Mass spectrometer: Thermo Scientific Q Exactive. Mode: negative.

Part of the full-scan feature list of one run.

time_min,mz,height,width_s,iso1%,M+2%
13.88,77.015,2.4e5,16,-,-
13.88,218.942,1.7e5,18,-,-
13.88,116.888,1.5e5,11,-,-
13.88,100.926,1.2e5,33,-,-
13.88,194.818,1.1e5,11,-,-
13.88,242.080,9.1e4,7,-,-
13.88,134.844,7.1e4,11,-,-
13.88,262.024,6.0e4,14,-,-
13.88,161.994,5.5e4,13,-,-
13.88,267.057,4.7e4,11,-,-
13.90,189.013,4.5e5,11,-,-
13.90,237.953,3.8e5,16,11,-
13.90,116.968,1.5e5,13,-,-
13.90,234.958,1.3e5,16,-,-
13.90,458.191,1.2e5,10,-,-
13.90,194.992,1.1e5,13,-,-
13.90,174.934,5.9e4,13,-,-
13.90,145.098,5.1e4,65,-,-
13.90,243.953,4.3e4,7,-,-
13.90,191.068,4.2e4,7,-,-
13.92,231.060,3.7e5,10,-,-
13.92,186.038,3.4e5,13,-,-
13.92,104.069,2.0e5,8,-,-
13.92,214.048,1.8e5,7,-,-
13.92,415.141,9.4e4,17,-,-
13.92,471.085,6.4e4,9,-,-
13.92,208.020,6.3e4,11,-,-
13.92,279.997,5.7e4,17,-,-
13.92,202.003,5.5e4,13,-,-
13.92,268.041,5.4e4,10,-,-
13.95,314.930,3.3e5,16,19,-
13.95,285.001,1.8e5,18,-,-
13.95,196.904,1.7e5,17,-,-
13.95,104.002,1.5e5,17,-,-
13.95,284.919,1.4e5,17,-,-
13.95,94.972,1.1e5,86,-,-
13.95,131.082,4.1e4,8,-,-
13.97,273.883,3.9e5,11,-,-
13.97,196.902,3.2e5,17,-,-
13.97,223.984,2.6e5,4,-,-
13.97,116.921,2.5e5,20,-,-
13.97,238.000,1.3e5,4,-,-
13.97,113.926,1.3e5,18,-,-
13.97,176.895,1.1e5,13,-,-
13.97,350.860,1.1e5,7,-,-
13.97,274.880,1.0e5,9,-,-
13.97,270.889,9.4e4,10,-,-
13.97,203.056,5.2e4,6,-,-
13.97,75.029,4.7e4,41,-,-
13.97,393.101,4.7e4,13,-,-
13.99,270.925,2.7e5,4,-,-
13.99,358.840,7.8e4,13,-,-
14.02,79.957,3.5e5,4,-,-
14.02,314.877,3.2e5,10,-,-
14.02,92.975,3.1e5,93,-,-
14.02,336.859,2.9e5,11,-,-
14.02,178.963,2.3e5,11,-,-
14.02,330.841,1.4e5,8,-,-
14.02,198.883,1.4e5,10,-,-
14.02,254.949,1.1e5,10,-,-
14.02,122.024,1.0e5,20,-,-
14.02,177.888,9.3e4,8,-,-
14.02,178.950,9.2e4,10,-,-
14.02,434.826,8.7e4,8,-,-
14.02,76.012,7.8e4,95,-,-
14.02,314.864,7.7e4,8,-,-
14.02,100.004,7.5e4,102,-,-
14.02,470.897,5.9e4,7,-,-
14.02,303.997,5.3e4,24,-,-
14.02,74.988,5.1e4,24,-,-
14.02,196.797,4.9e4,8,-,-
14.02,450.791,4.7e4,7,-,-
14.02,127.040,4.3e4,149,-,-
14.04,143.915,3.6e5,16,-,-
14.04,88.988,3.5e5,16,-,-
14.04,276.842,3.4e5,7,15,-
14.04,254.894,3.1e5,7,-,-
14.04,118.942,2.5e5,13,-,-
14.04,176.917,2.2e5,7,-,-
14.04,292.895,2.1e5,7,-,-
14.04,180.882,1.6e5,8,-,-
14.04,236.883,1.5e5,7,-,-
14.04,143.071,1.4e5,150,-,-
14.04,261.837,1.3e5,7,-,-
14.04,412.844,1.1e5,6,-,-
14.04,274.862,8.9e4,8,-,-
14.04,98.987,7.7e4,8,-,-
14.04,171.910,7.7e4,10,-,-
14.04,181.878,7.2e4,7,-,-
14.04,100.960,5.7e4,7,-,-
14.04,198.919,5.3e4,7,-,-
14.04,198.927,4.9e4,7,-,-
14.04,180.890,4.7e4,8,-,-
14.04,95.952,4.5e4,6,-,-
14.04,144.915,4.4e4,17,-,-
14.04,251.867,4.1e4,8,-,-
14.06,166.014,2.3e5,33,-,-
14.06,209.009,5.1e4,10,-,-
14.06,272.904,4.2e4,7,-,-
14.06,318.149,4.1e4,14,-,-
14.09,194.839,2.6e5,7,-,-
14.09,194.891,2.5e5,10,-,-
14.09,218.905,1.6e5,11,-,-
14.09,116.888,1.3e5,20,-,-
14.09,259.971,6.9e4,7,-,-
14.11,320.827,3.0e5,6,-,-
14.11,318.827,2.0e5,6,-,-
14.11,451.116,2.0e5,8,-,-
14.11,317.828,1.9e5,6,-,-
14.11,314.829,1.8e5,6,-,-
14.11,134.844,1.4e5,20,-,-
14.11,159.893,1.4e5,6,-,-
14.11,116.968,1.3e5,16,-,-
14.11,319.828,1.0e5,6,-,-
14.11,322.829,1.0e5,6,-,-
14.11,316.827,9.7e4,6,-,-
14.11,409.001,4.7e4,10,-,-
14.13,270.925,2.9e5,6,-,-
14.13,312.855,1.8e5,6,-,-
14.13,196.904,1.7e5,9,-,-
14.13,292.836,1.5e5,6,-,-
14.13,254.910,1.2e5,6,-,-
14.13,306.857,1.2e5,6,-,-
14.13,336.878,1.1e5,7,-,-
14.13,309.856,1.1e5,6,-,-
14.13,238.891,1.0e5,13,-,-
14.13,173.009,1.0e5,10,-,-
14.13,372.808,9.7e4,6,-,-
14.13,227.830,8.5e4,14,-,-
14.13,312.972,6.6e4,10,-,-
14.13,314.858,5.7e4,8,-,-
14.13,224.835,4.5e4,13,-,-
14.13,318.866,4.5e4,20,-,-
14.16,217.854,4.2e5,7,-,-
14.16,218.942,3.5e5,7,-,-
14.16,240.870,3.5e5,7,-,-
14.16,274.879,3.1e5,6,-,-
14.16,234.872,2.2e5,7,-,-
14.16,238.870,2.1e5,7,-,-
14.16,214.859,1.8e5,4,-,-
14.16,223.984,1.3e5,7,-,-
14.16,176.895,1.3e5,7,-,-
14.16,310.855,1.2e5,6,-,-
14.16,239.871,1.2e5,7,-,-
14.16,350.860,1.1e5,6,-,-
14.16,161.894,1.0e5,11,-,-
14.16,193.911,9.9e4,17,-,-
14.16,164.895,8.6e4,17,-,-
14.16,177.903,7.3e4,7,-,-
14.16,178.844,7.1e4,13,-,-
14.16,311.856,7.0e4,6,-,-
14.16,97.931,6.4e4,14,-,-
14.16,180.842,6.3e4,13,-,-
14.16,219.942,5.0e4,7,-,-
14.18,314.930,4.6e5,7,-,-
14.18,235.953,3.5e5,6,-,-
14.18,133.014,2.5e5,23,-,-
14.18,162.893,2.4e5,16,-,-
14.18,159.970,2.2e5,6,-,-
14.18,237.871,2.2e5,7,-,-
14.18,217.976,2.1e5,6,-,-
14.18,285.001,1.9e5,7,-,-
14.18,203.960,1.8e5,6,-,-
14.18,100.933,1.7e5,6,-,-
14.18,160.892,1.7e5,16,-,-
14.18,284.919,1.7e5,6,-,-
14.18,234.958,1.5e5,9,-,-
14.18,156.895,1.5e5,11,-,-
14.18,242.872,1.3e5,7,-,-
14.18,158.893,1.1e5,11,-,-
14.18,138.890,1.1e5,18,-,-
14.18,270.889,1.0e5,6,-,-
14.18,232.883,9.0e4,7,-,-
14.18,132.030,8.6e4,10,-,-
14.18,356.977,8.3e4,7,-,-
14.18,113.926,7.4e4,6,-,-
14.18,315.930,6.8e4,7,-,-
14.18,156.998,6.2e4,7,-,-
14.18,118.899,5.3e4,11,-,-
14.18,275.879,4.8e4,6,-,-
14.18,201.904,4.1e4,19,-,-
14.18,101.924,4.1e4,27,-,-
14.21,278.000,2.9e5,6,-,-
14.21,132.923,2.8e5,11,-,-
14.21,146.966,1.9e5,6,-,-
14.21,416.144,1.6e5,16,-,-
14.21,248.072,1.5e5,6,-,-
14.21,320.047,1.1e5,6,-,-
14.21,158.993,8.5e4,9,-,-
14.21,359.125,7.0e4,14,-,-
14.21,150.889,5.4e4,10,-,-
14.21,204.904,5.1e4,19,-,-
14.21,276.874,5.1e4,13,-,-
14.21,221.053,5.0e4,10,-,-
14.23,286.177,2.7e5,11,12,-
14.23,215.033,2.4e5,6,-,-
14.23,189.013,1.8e5,6,-,-
14.23,159.023,1.4e5,13,-,-
14.23,196.994,1.4e5,9,-,-
14.23,231.060,8.1e4,6,-,-
14.23,217.029,6.9e4,4,-,-
14.23,194.937,6.2e4,20,-,-
14.23,245.075,6.1e4,9,-,-
14.23,200.893,5.0e4,13,-,-
14.25,161.045,3.5e5,9,-,-
14.25,290.119,2.6e5,7,-,-
14.25,77.015,1.9e5,18,-,-
14.25,125.024,7.1e4,9,-,-
14.28,304.134,1.9e5,9,-,-
14.28,407.089,1.3e5,14,-,-
14.28,277.033,5.9e4,7,-,-
14.30,96.976,2.5e5,41,-,-
14.30,261.049,1.7e5,17,-,-
14.30,247.033,1.4e5,14,-,-
14.30,198.897,1.3e5,19,-,-
14.30,275.065,6.3e4,16,-,-
14.32,458.191,2.1e5,13,-,-
14.32,472.207,1.7e5,10,-,-
14.32,219.002,1.4e5,34,-,-
14.32,280.043,1.0e5,18,-,-
14.32,336.817,5.0e4,33,-,-
14.35,412.167,1.9e5,13,-,-
14.35,229.093,1.4e5,13,-,-
14.35,159.052,1.3e5,11,-,-
14.35,95.986,5.3e4,31,-,-
14.35,434.794,5.3e4,24,-,-
14.35,445.045,4.6e4,13,-,-
14.35,214.905,4.5e4,17,-,-
14.37,236.861,4.1e5,31,-,-
14.37,511.146,3.3e5,11,-,-
14.37,451.126,2.7e5,11,-,-
14.37,352.146,1.9e5,11,-,-
14.37,174.934,1.5e5,20,-,-
14.37,98.025,1.1e5,146,-,-
14.37,336.836,8.6e4,17,-,-
14.37,116.978,7.8e4,21,-,-
14.37,549.102,6.6e4,9,-,-
14.37,299.002,5.4e4,18,-,-
14.37,106.041,5.4e4,43,-,-
14.37,144.973,4.9e4,16,-,-
14.37,376.906,4.7e4,17,-,-
14.37,454.880,4.1e4,11,-,-
14.40,216.028,3.5e5,18,-,-
14.40,394.859,2.3e5,16,-,-
14.40,290.934,1.2e5,21,-,-
14.40,609.124,1.1e5,10,-,-
14.40,432.815,1.0e5,20,-,-
14.40,352.867,9.5e4,13,-,-
14.40,336.971,8.7e4,14,-,-
14.40,335.139,8.4e4,10,-,-
14.40,239.968,8.2e4,13,-,-
14.40,139.975,7.4e4,23,-,-
14.40,396.857,6.6e4,14,-,-
14.40,314.980,6.1e4,21,-,-
14.40,396.838,6.1e4,23,-,-
14.40,330.870,5.7e4,16,-,-
14.40,299.989,5.5e4,13,-,-
14.40,230.913,5.5e4,20,-,-
14.40,450.122,5.4e4,10,-,-
14.40,590.831,5.0e4,10,-,-
14.40,510.143,4.8e4,11,-,-
14.40,317.999,4.6e4,14,-,-
14.40,392.937,4.1e4,16,-,-
14.42,132.946,3.3e5,17,-,-
14.42,256.947,3.0e5,16,-,-
14.42,350.869,2.8e5,14,-,-
14.42,490.856,2.6e5,11,11,35
14.42,550.877,1.2e5,11,-,-
14.42,134.943,1.1e5,17,-,-
14.42,216.994,8.0e4,28,-,-
14.42,158.057,7.9e4,13,-,-
14.44,450.921,4.4e5,11,9,31
14.44,296.882,2.3e5,17,-,-
14.44,354.924,2.1e5,13,-,-
14.44,159.939,1.7e5,14,-,-
14.44,506.887,1.4e5,11,-,-
14.44,588.833,1.1e5,11,-,-
14.44,172.001,8.6e4,17,-,-
14.44,137.024,7.0e4,147,-,-
14.44,648.855,6.9e4,10,-,-
14.44,590.813,6.7e4,11,-,-
14.44,686.811,6.3e4,8,-,-
14.44,196.926,5.8e4,21,-,-
14.44,97.977,5.8e4,16,-,-
14.44,337.945,5.7e4,13,-,-
14.44,472.926,4.1e4,11,-,-
14.44,172.985,4.1e4,16,-,-
14.47,334.838,2.6e5,24,-,-
14.47,452.901,2.4e5,11,13,-
14.47,374.949,1.9e5,17,-,-
14.47,548.898,1.2e5,8,-,-
14.47,492.835,1.2e5,13,-,-
14.47,160.968,1.1e5,18,-,-
14.47,143.970,1.1e5,17,-,-
14.47,388.911,9.7e4,13,-,-
14.47,448.846,9.6e4,11,-,-
14.47,203.991,7.6e4,34,-,-
14.47,214.955,7.5e4,16,-,-
14.47,298.880,5.5e4,18,-,-
14.47,376.928,5.4e4,10,-,-
14.47,508.885,5.2e4,10,-,-
14.47,494.815,4.7e4,17,-,-
14.47,160.001,4.7e4,31,-,-
14.47,530.791,4.4e4,13,-,-
14.47,104.069,4.3e4,24,-,-
14.47,356.922,4.2e4,8,-,-
14.47,494.834,4.1e4,16,-,-
14.49,192.957,2.8e5,26,-,-
14.49,159.965,9.5e4,31,-,-
14.49,328.890,6.9e4,17,-,-
14.49,434.813,4.4e4,18,-,-
14.56,125.900,3.9e5,20,-,-
14.56,241.012,1.8e5,37,-,-
14.56,120.012,8.2e4,33,-,-
14.58,77.015,1.3e5,7,-,-
14.63,160.949,2.9e5,33,-,-
14.63,240.020,1.3e5,38,15,-
14.66,116.959,1.6e5,33,-,-
14.68,204.986,2.0e5,36,-,-
14.73,135.895,6.5e4,19,-,-
14.73,117.955,5.6e4,27,-,-
14.73,156.005,5.6e4,51,-,-
14.73,121.014,4.8e4,26,-,-
14.75,96.977,7.1e4,29,-,-
14.75,161.944,5.9e4,26,-,-
14.78,162.939,2.3e5,17,-,-
14.80,95.980,1.1e5,36,-,-
14.80,220.887,1.0e5,9,-,-
14.80,236.918,8.7e4,9,-,-
14.80,318.864,5.6e4,10,-,-
14.82,136.891,1.8e5,19,-,-
14.82,189.013,1.6e5,10,-,-
14.82,278.929,1.3e5,10,-,-
14.82,96.969,9.3e4,30,-,-
14.82,203.028,8.1e4,9,-,-
14.82,302.890,5.8e4,6,-,-
14.85,204.913,5.6e4,6,-,-
14.85,294.960,4.6e4,7,-,-
14.87,220.944,1.9e5,8,-,-
14.87,144.975,9.6e4,7,-,-
14.87,286.916,8.5e4,6,-,-
14.87,368.919,5.4e4,6,-,-
14.89,117.928,4.6e5,4,-,-
14.89,176.983,4.5e5,12,-,-
14.89,99.926,2.3e5,7,-,-
14.89,114.934,2.3e5,4,-,-
14.89,143.991,2.2e5,8,-,-
14.89,196.983,2.0e5,10,-,-
14.89,313.171,2.0e5,11,-,-
14.89,101.981,1.9e5,7,-,-
14.89,195.905,1.3e5,9,-,-
14.89,132.923,1.3e5,6,-,-
14.89,302.947,1.2e5,8,-,-
14.89,159.939,1.2e5,4,-,-
14.89,118.927,1.2e5,4,-,-
14.89,237.952,8.3e4,4,-,-
14.89,162.960,7.7e4,7,-,-
14.89,336.971,6.6e4,10,-,-
14.89,272.883,6.3e4,4,-,-
14.89,300.990,6.3e4,10,-,-
14.89,376.963,4.8e4,6,-,-
14.89,450.922,4.8e4,7,-,-
14.89,188.939,4.7e4,10,-,-
14.92,224.165,4.7e5,8,14,-
14.92,278.986,4.5e5,10,-,-
14.92,344.958,3.7e5,10,-,-
14.92,76.970,2.3e5,33,-,-
14.92,232.979,2.3e5,4,-,-
14.92,270.942,1.9e5,8,-,-
14.92,278.000,1.5e5,6,-,-
14.92,258.986,1.4e5,10,-,-
14.92,100.985,1.3e5,10,-,-
14.92,232.924,1.2e5,4,-,-
14.92,173.957,1.2e5,4,-,-
14.92,178.983,9.3e4,7,-,-
14.92,466.953,8.5e4,8,-,-
14.92,384.950,7.1e4,8,-,-
14.92,197.993,6.8e4,10,-,-
14.92,270.003,5.7e4,16,-,-
14.92,392.938,5.7e4,10,-,-
14.92,155.946,5.3e4,4,-,-
14.92,156.944,4.7e4,4,-,-
14.92,141.054,4.4e4,6,-,-
14.94,426.961,3.2e5,10,-,-
14.94,508.963,2.9e5,10,-,-
14.94,352.945,2.2e5,8,-,-
14.94,235.181,1.6e5,7,-,-
14.94,451.982,1.0e5,7,-,-
14.94,257.015,9.6e4,7,-,-
14.94,136.991,9.6e4,55,-,-
14.94,283.028,7.8e4,8,-,-
14.96,166.983,4.3e5,9,-,-
14.96,343.001,2.9e5,8,-,-
14.96,516.951,2.8e5,10,-,-
14.96,265.075,2.4e5,6,-,-
14.96,524.995,2.1e5,9,-,-
14.96,434.948,2.0e5,8,-,-
14.96,227.004,1.9e5,6,-,-
14.96,267.090,1.4e5,7,-,-
14.96,263.149,1.2e5,15,-,-
